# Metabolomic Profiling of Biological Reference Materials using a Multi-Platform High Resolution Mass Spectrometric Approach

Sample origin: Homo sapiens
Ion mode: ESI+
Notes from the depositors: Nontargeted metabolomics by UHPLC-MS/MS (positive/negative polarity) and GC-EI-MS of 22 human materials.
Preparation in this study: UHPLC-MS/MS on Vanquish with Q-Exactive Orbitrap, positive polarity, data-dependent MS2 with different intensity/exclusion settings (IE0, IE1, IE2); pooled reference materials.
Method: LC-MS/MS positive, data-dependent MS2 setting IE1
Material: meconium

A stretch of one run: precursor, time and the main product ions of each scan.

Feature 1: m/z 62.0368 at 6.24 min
 m/z (Th)      Int.
===================
  62.0369       100
  52.3611         3

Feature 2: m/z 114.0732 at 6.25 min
 m/z (Th)      Int.
===================
 108.9583        17
  91.0573        33
  90.9477        61
  86.0713         5
  73.0468         6
  72.9371       100
  72.0808         5

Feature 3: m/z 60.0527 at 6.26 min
 m/z (Th)      Int.
===================
  60.0527       100
  54.0060         1

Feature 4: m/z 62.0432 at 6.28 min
 m/z (Th)      Int.
===================
  62.0432       100
  57.3590         2
  57.2596         2

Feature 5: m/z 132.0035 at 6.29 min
 m/z (Th)      Int.
===================
 122.0192        85
 113.9636        60
 108.9581        17
  99.0032        39
  97.0076         9
  90.9476        58
  90.9031        10
  90.0550         4
  86.0964       100
  86.0600         4
  72.9371        86
  55.9346         4

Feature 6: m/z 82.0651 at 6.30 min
 m/z (Th)      Int.
===================
  82.0652        62
  80.0575       100
  80.0344        43
  77.0085        42
  71.0292        51
  67.0419        19
  62.9162        12
  58.9981        43
  55.0181        15

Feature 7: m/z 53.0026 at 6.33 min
 m/z (Th)      Int.
===================
  53.0026       100
  51.0233         1
  50.0155         1

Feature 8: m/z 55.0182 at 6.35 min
 m/z (Th)      Int.
===================
  55.0182        14
  53.0390       100
  53.0026        44
  51.0233         4

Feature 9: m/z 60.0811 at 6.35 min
 m/z (Th)      Int.
===================
  60.0810       100
  54.0059         3

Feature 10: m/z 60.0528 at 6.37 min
 m/z (Th)      Int.
===================
  60.0527       100
  54.0059         1

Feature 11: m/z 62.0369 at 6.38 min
 m/z (Th)      Int.
===================
  62.0369       100
  59.5216         4

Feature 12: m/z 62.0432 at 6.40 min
 m/z (Th)      Int.
===================
  62.0433       100
  59.3748         2

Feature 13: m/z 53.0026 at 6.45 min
 m/z (Th)      Int.
===================
  53.0026       100
  51.0233         1
  50.0156         1

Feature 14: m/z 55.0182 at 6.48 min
 m/z (Th)      Int.
===================
  55.0182        15
  53.0389       100
  53.0026        44
  51.0233         6

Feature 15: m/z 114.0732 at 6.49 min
 m/z (Th)      Int.
===================
 108.9583        18
  91.0573        32
  90.9477        65
  86.0713         5
  73.0468         7
  72.9371       100
  72.0808         6

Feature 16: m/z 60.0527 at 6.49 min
 m/z (Th)      Int.
===================
  60.0528       100
  57.0224         1
  54.0058         1

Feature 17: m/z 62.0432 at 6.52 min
 m/z (Th)      Int.
===================
  62.0433       100
  55.9257         2

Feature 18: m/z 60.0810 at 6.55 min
 m/z (Th)      Int.
===================
  60.0810       100
  54.0059         3

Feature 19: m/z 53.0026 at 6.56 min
 m/z (Th)      Int.
===================
  53.0026       100
  51.0233         1
  50.0154         1

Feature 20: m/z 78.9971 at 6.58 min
 m/z (Th)      Int.
===================
  78.9970        39
  76.5152        18
  67.5100        21
  61.0398         3
  60.9867        15
  56.9651       100
  53.0389        13
  53.0025         7
  51.0232         3

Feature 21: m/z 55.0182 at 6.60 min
 m/z (Th)      Int.
===================
  55.0182        16
  53.0389       100
  53.0026        46
  51.0234         5

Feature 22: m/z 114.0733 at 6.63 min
 m/z (Th)      Int.
===================
 108.9583        16
  91.0574        30
  90.9477        63
  86.0713         4
  73.0468         7
  72.9372       100
  72.0808         7

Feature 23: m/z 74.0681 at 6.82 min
 m/z (Th)      Int.
===================
  74.0682        25
  71.0292         4
  59.5213         4
  57.0450         3
  57.0338         5
  56.0579       100
  54.0423         3

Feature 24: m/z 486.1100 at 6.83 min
 m/z (Th)      Int.
===================
 445.8643         5
 258.0608        21
 256.1437         6
 240.0501        10
 212.0554         8
 183.0514       100
 133.8703         5
 108.8742         5

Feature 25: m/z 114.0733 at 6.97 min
 m/z (Th)      Int.
===================
 108.9583        17
  91.0574        28
  90.9477        67
  86.0712         4
  73.0468         7
  72.9372       100
  72.0808         5

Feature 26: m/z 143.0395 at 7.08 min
 m/z (Th)      Int.
===================
 120.0235       100
 102.0127         4
  97.0076        19
  85.0284         6
  78.9969         4

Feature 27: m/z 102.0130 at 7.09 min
 m/z (Th)      Int.
===================
  97.0076       100
  87.0678         8
  78.9970        13
  61.0399         4
  60.9867         4
  60.0446         9

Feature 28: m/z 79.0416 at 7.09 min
 m/z (Th)      Int.
===================
  79.0417       100
  77.0129         3
  76.5152        16
  71.0126         2
  67.5100        13
  61.0398         3
  60.9867         4
  56.9651        65
  55.0182        16
  54.0105         2
  53.0389         6
  53.0026        46
  52.0311         8
  51.0232         2

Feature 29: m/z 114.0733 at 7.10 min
 m/z (Th)      Int.
===================
 108.9582        17
  91.0573        26
  90.9476        61
  86.0714         3
  73.0468         6
  72.9371       100
  72.0808         5

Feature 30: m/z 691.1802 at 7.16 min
 m/z (Th)      Int.
===================
 674.1514        14
 657.1282        10
 466.1059       100
 449.0791        31
 420.1006        35
 403.0735        51
 386.0468        22
 347.1016        95
 330.0755        51
 241.0306        31
 226.0822        37
 223.0204        18
 177.9987        23
  84.0447         9

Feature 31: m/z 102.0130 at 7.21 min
 m/z (Th)      Int.
===================
  97.0077       100
  87.0679         5
  78.9971        12
  61.0399         3
  60.9867         4
  60.0447         7

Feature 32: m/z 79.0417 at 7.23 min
 m/z (Th)      Int.
===================
  79.0417       100
  77.0129         3
  76.5152        11
  71.0129         3
  67.5100         8
  60.9866         7
  56.9651        59
  55.0182        15
  54.0103         2
  53.0389         6
  53.0026        47
  52.0312         9
  51.0232         2
  50.0155         3

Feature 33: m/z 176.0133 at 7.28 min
 m/z (Th)      Int.
===================
 176.0137        21
 167.0494         4
 158.0029        30
 153.0502        11
 125.0026       100
 106.9919        29
  99.0032         4
  97.0077        13

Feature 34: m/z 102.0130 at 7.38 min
 m/z (Th)      Int.
===================
  97.0076       100
  87.0679         4
  78.9970        14
  60.9867         4
  60.0446         4

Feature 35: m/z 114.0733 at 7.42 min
 m/z (Th)      Int.
===================
 108.9583        17
  91.0574        32
  90.9477        62
  86.0713         3
  73.0468         9
  72.9372       100
  72.0808         5

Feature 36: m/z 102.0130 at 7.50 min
 m/z (Th)      Int.
===================
  97.0076       100
  87.0679         4
  78.9970        14
  60.9867         4
  60.0446         6

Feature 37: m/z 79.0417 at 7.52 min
 m/z (Th)      Int.
===================
  79.0417       100
  77.0129         3
  76.5152         9
  71.0128         3
  67.5100         9
  60.9867         5
  56.9651        42
  55.0182        17
  54.0103         2
  53.9978         2
  53.0390         7
  53.0026        51
  52.0312        10
  51.0233         3

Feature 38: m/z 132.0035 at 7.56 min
 m/z (Th)      Int.
===================
 122.0192       100
 113.9636        20
 108.9583         6
  99.0033        54
  97.0076        15
  90.9477        20
  86.0964        25
  72.9372        32

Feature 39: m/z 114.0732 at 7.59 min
 m/z (Th)      Int.
===================
 108.9583        17
  91.0574        37
  90.9477        63
  86.0713         4
  73.0468         9
  72.9372       100
  72.0808         6

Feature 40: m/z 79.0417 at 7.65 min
 m/z (Th)      Int.
===================
  79.0417       100
  76.5152         8
  71.0129         2
  67.5100         9
  60.9868         3
  56.9651        33
  55.0182        18
  54.0105         2
  53.9977         2
  53.0389         9
  53.0026        47
  52.0312         9
  51.0233         3
  50.0156         2

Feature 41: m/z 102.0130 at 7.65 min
 m/z (Th)      Int.
===================
  97.0076       100
  87.0679         5
  78.9970        12
  61.0399         4
  60.9867         4
  60.0447         6

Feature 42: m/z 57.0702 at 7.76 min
 m/z (Th)      Int.
===================
  55.0544        15
  53.0025       100

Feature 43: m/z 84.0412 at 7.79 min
 m/z (Th)      Int.
===================
  84.0444       100
  64.9595         2
  56.0498        40

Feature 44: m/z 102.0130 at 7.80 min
 m/z (Th)      Int.
===================
  97.0076       100
  87.0678        11
  78.9970        12
  61.0399         8
  60.9867         4
  60.0447        10

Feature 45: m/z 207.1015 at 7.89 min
 m/z (Th)      Int.
===================
 189.0908       100
 171.0800        25
 161.0960        75
 147.0804        84
 143.0858        35
 133.1013        11
 129.0701        19
 123.0441        10
 119.0855        15
 107.0491        21
 105.0701        11
  95.0491        11
  91.0542        13
  83.0491        14

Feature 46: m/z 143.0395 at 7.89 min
 m/z (Th)      Int.
===================
 126.0914        10
 120.0236       100
 102.0128         4
  97.0076        18
  78.9968         3

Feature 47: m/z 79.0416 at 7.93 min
 m/z (Th)      Int.
===================
  79.0416       100
  76.5151         7
  71.0127         2
  67.5099         5
  60.9865         2
  56.9650        32
  55.0181        20
  54.0103         2
  53.9978         2
  53.0389         8
  53.0025        48
  52.0311         9
  51.0232         3
  50.0154         2

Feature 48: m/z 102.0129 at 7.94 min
 m/z (Th)      Int.
===================
  97.0075       100
  87.0678         7
  78.9970        13
  61.0398         7
  60.9866         4
  60.0446         6

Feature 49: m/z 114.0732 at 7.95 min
 m/z (Th)      Int.
===================
 108.9582        17
  91.0573        48
  90.9476        61
  86.0712         5
  73.0468        12
  72.9371       100
  72.0808        12

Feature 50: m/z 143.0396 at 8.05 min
 m/z (Th)      Int.
===================
 128.0620         4
 120.0236       100
 102.0129         4
  97.0076        19
  78.9969         3

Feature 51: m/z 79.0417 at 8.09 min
 m/z (Th)      Int.
===================
  79.0417       100
  76.5153         4
  71.0129         2
  67.5100         5
  61.0399         2
  60.9868         2
  56.9651        23
  55.0182        15
  54.0104         2
  53.0389         8
  53.0026        47
  52.0311         9
  51.0233         2
  50.0155         2

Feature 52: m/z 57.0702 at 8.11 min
 m/z (Th)      Int.
===================
  55.0547        16
  53.9979        14
  53.0026       100

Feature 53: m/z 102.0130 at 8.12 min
 m/z (Th)      Int.
===================
  97.0077       100
  87.0679        10
  78.9971        13
  74.0965         4
  61.0399         9
  60.9868         4
  60.0447        10

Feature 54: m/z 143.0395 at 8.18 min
 m/z (Th)      Int.
===================
 128.0623         3
 120.0236       100
 102.0130         4
  97.0076        21

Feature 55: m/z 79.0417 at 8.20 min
 m/z (Th)      Int.
===================
  79.0417       100
  76.5151         4
  71.0128         3
  67.5100         3
  56.9651        17
  55.0182        15
  54.0104         2
  53.9978         2
  53.0389         8
  53.0026        51
  52.0311         9
  51.0233         3
  50.0155         2

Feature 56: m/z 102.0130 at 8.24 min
 m/z (Th)      Int.
===================
  97.0076       100
  87.0679        10
  78.9971        12
  61.0399         8
  60.9867         4
  60.0447         8

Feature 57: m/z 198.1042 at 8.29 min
 m/z (Th)      Int.
===================
 198.1041        77
 180.0935         6
 155.0902        15
 154.0869       100
 153.1110        19
 125.0886         7
  55.0182         5

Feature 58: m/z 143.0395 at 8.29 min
 m/z (Th)      Int.
===================
 128.0620         4
 120.0236       100
 102.0130         4
  97.0076        20
  78.9970         4

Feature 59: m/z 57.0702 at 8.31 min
 m/z (Th)      Int.
===================
  53.0026       100

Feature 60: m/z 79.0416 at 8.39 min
 m/z (Th)      Int.
===================
  79.0416       100
  77.0386         2
  76.5151         5
  71.0128         3
  67.5100         4
  56.9650        21
  55.0182        16
  54.0103         1
  53.9977         2
  53.0389         9
  53.0025        46
  52.0311         9
  51.0233         4
  50.0155         2

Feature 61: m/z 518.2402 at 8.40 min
 m/z (Th)      Int.
===================
 384.2538         6
 367.2249         6
 366.2430         5
 349.2151        14
 345.1399        15
 331.2047        13
 230.1133       100
 213.0871        20
 199.1075         5
 185.0926         7
 174.0582        11
 146.0636         6
 133.0609        10
  70.0651        39

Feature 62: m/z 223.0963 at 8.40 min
 m/z (Th)      Int.
===================
 223.0938       100
 205.1224        22
 205.0862        85
 187.0756        18
 177.0904        96
 166.0863        17
 163.0753        52
 159.0808        45
 139.0391        19
 131.0856        28
 120.0808        22
 117.0697        20
 111.0442        74
  95.0490        37

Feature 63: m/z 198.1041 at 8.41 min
 m/z (Th)      Int.
===================
 198.1040        72
 180.0929         5
 155.0901        14
 154.0868       100
 153.1109        20
 125.0886         8

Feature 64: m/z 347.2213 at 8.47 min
 m/z (Th)      Int.
===================
 347.2241       100
 329.2112        55
 311.1998        23
 311.1032         6
 301.1170        10
 293.1885        11
 287.2002        12
 287.1024        10
 281.1898         7
 269.1895        36
 251.1788        11
 182.0814         6
 147.1170        11
  85.0284        12

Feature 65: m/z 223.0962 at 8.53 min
 m/z (Th)      Int.
===================
 223.0924       100
 205.1225        20
 205.0856        77
 187.0756        29
 181.0861        18
 177.0909        65
 163.0749        54
 159.0806        39
 149.0958        32
 147.0803        26
 131.0858        35
 121.0649        25
  95.0492        24
  69.0700        19

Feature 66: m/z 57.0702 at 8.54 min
 m/z (Th)      Int.
===================
  53.0026       100

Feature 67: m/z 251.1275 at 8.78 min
 m/z (Th)      Int.
===================
 251.1260       100
 233.1172        87
 215.1067        35
 205.1226        29
 191.1069        27
 187.1118        34
 169.1008        17
 167.0703        19
 149.0597        13
 145.1011        11
 139.0753        17
 125.0598        12
 121.0649        18
 111.0441        13

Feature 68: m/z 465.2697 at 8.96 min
 m/z (Th)      Int.
===================
 465.2725        58
 367.1578        86
 357.2051        57
 339.1946        49
 269.1896        78
 251.1792        44
 207.1010        49
 193.0856        64
 149.0961        67
 113.0595        51
 109.0648       100
 107.0856        40
  99.0806        40
  71.0492        54

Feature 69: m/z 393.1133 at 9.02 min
 m/z (Th)      Int.
===================
 393.1142       100
 361.1248         1
 357.1059         3
 333.1042         3
 315.0961         4
 314.1011         2
 305.1117         2
 300.1088        19
 286.1074         2
 240.0871         1
 234.1334         2
 230.1044         1
 216.0879        12
 164.0706         3

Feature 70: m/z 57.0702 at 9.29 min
 m/z (Th)      Int.
===================
  53.0025       100

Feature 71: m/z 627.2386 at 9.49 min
 m/z (Th)      Int.
===================
 627.2397        29
 547.2831       100
 529.2709         4
 504.2418        10
 502.2271         7
 245.1386         3
 244.1373         7
 243.1337         9
 197.1292         5

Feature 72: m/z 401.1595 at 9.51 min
 m/z (Th)      Int.
===================
 401.1624       100
 383.1511        35
 303.1949        23
 285.1848        69
 267.1739        58
 239.1792        11
 208.0968        10
 189.1277        12
 149.0963        11
 125.0595        22
 113.0596        54
 107.0856        10
  97.0647        10
  81.0698        11

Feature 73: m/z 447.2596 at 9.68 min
 m/z (Th)      Int.
===================
 411.1833        44
 357.2055        70
 207.1015        45
 193.0857        78
 163.1116        43
 149.0961        56
 147.0805        48
 135.0805        46
 113.0598        49
 109.0648       100
 107.0856        44
  97.0647        41
  95.0491        50
  71.0492        48

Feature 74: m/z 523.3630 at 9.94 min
 m/z (Th)      Int.
===================
 487.3430        69
 469.3325        73
 211.1484        63
 155.1063        81
 143.1066        98
 137.0962        74
 135.0807        52
 133.1010        57
 127.1115        75
 125.0961        72
 121.1010        94
 109.1012        54
 107.0856        54
  95.0491       100

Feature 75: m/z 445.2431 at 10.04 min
 m/z (Th)      Int.
===================
 445.2397       100
 427.2860        89
 415.2831        54
 409.2732        81
 397.2749        63
 269.1878        60
 267.1740        53
 145.1012        60
 133.1010        57
 131.0856        49
 119.0857        51
 109.0648        67
 107.0857        52
  81.0697        57

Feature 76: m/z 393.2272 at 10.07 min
 m/z (Th)      Int.
===================
 375.2197        59
 357.2068        56
 271.2049        73
 253.1947       100
 149.0961        64
 147.0808        59
 133.1013        55
 121.0650        52
 109.0650        71
 107.0855        57
  99.0442        55
  93.0698        52
  81.0698        54
  71.0492        64

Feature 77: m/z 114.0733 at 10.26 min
 m/z (Th)      Int.
===================
  91.0573       100
  90.9476         9
  86.0712         5
  73.0468        24
  72.9371        15
  72.0807         7

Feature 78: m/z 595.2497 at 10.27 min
 m/z (Th)      Int.
===================
 595.2489       100
 577.2388        18
 479.2664         2
 470.2360        16
 461.2517         2
 452.2250         7
 424.2304         1
 406.2208         1
 354.2491         2
 336.2390         3
 208.0634         2
 172.0424         4
 126.0372         1
 126.0219         4

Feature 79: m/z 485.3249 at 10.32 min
 m/z (Th)      Int.
===================
 485.3316       100
 467.3204        48
 449.3089        35
 163.1120        33
 149.0962        40
 145.1013        33
 137.0960        50
 133.1014        32
 125.0962        34
 123.0803        39
 121.1012        40
 109.1012        36
 107.0854        38
  95.0854        35

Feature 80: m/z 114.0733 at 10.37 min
 m/z (Th)      Int.
===================
  91.0573       100
  90.9477         8
  86.0713         4
  73.0468        22
  72.9372        14
  72.0808         5

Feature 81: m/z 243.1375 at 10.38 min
 m/z (Th)      Int.
===================
 243.1402       100
 225.1642        11
 225.1273        21
 215.1169        18
 207.1372        11
 207.1180        11
 197.1319        22
 187.1234        15
 183.1169        33
 171.1170         9
 169.1008        10
 164.0527        11
 133.1011        12
 131.0855        11

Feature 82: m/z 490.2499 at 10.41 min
 m/z (Th)      Int.
===================
 473.1864        47
 472.2364       100
 454.2252        79
 436.2164        65
 333.2051        51
 315.1957        92
 126.0221        55
 125.0965        42
 122.0271        59
 121.1014        66
 109.1012        43
 107.0856        52
  93.0701        50
  81.0699        58

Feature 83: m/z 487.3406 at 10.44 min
 m/z (Th)      Int.
===================
 487.3475       100
 469.3329        71
 451.3225        57
 163.1119        45
 155.1068        45
 147.1169        47
 145.1010        46
 137.0961        83
 127.1116        57
 125.0960        50
 123.0804        48
 121.1011        88
 109.1012        55
 107.0857        58

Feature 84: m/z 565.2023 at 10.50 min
 m/z (Th)      Int.
===================
 565.2029        14
 485.2470         7
 467.2363        21
 422.1456        21
 342.1871         8
 324.1778       100
 298.1626         6
 116.0705         5

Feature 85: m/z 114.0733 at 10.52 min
 m/z (Th)      Int.
===================
  91.0574       100
  90.9477         9
  86.0712         4
  73.0468        26
  72.9371        13
  72.0809         5

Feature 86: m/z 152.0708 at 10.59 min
 m/z (Th)      Int.
===================
 152.0711       100
 134.0599         4
 131.9630         4
 124.0844         4
 124.0757         7
 111.0440         5
 110.0601        90
 107.0486         4
 106.1237         3
  92.0806         6

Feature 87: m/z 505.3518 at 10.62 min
 m/z (Th)      Int.
===================
 487.3408        74
 469.3311       100
 451.3219        60
 163.1116        68
 155.1066        76
 149.0962        56
 137.0962        80
 133.1012        63
 127.1117        88
 125.0962        83
 123.0803        57
 121.1013        99
 109.1011        71
 107.0854        70

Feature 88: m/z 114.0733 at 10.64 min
 m/z (Th)      Int.
===================
  91.0573       100
  90.9477         7
  86.0713         4
  73.0468        24
  72.9372        11
  72.0808         4

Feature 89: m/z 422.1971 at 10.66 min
 m/z (Th)      Int.
===================
 422.1939        13
 404.1882       100
 376.1937        80
 358.1831        19
 348.1997        17
 330.1886         9
 302.2113        16
 265.1804        12
 247.1692        14
 155.0701         4
 137.0598         4
 122.0269         7
  94.0321        12
  77.0054         6

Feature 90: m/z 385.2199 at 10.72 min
 m/z (Th)      Int.
===================
 367.2242        94
 349.2106        65
 287.2007        74
 269.1900        94
 160.0606        74
 159.1167        75
 145.1011        68
 133.1008       100
 121.1010        56
 109.1012        55
 109.0649        61
  95.0856        67
  83.0491        53
  81.0699        80

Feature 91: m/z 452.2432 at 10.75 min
 m/z (Th)      Int.
===================
 452.2415         8
 315.2318        19
 277.2181         3
 138.0220       100
 120.9954        10
 120.0113         3
  88.0393         6
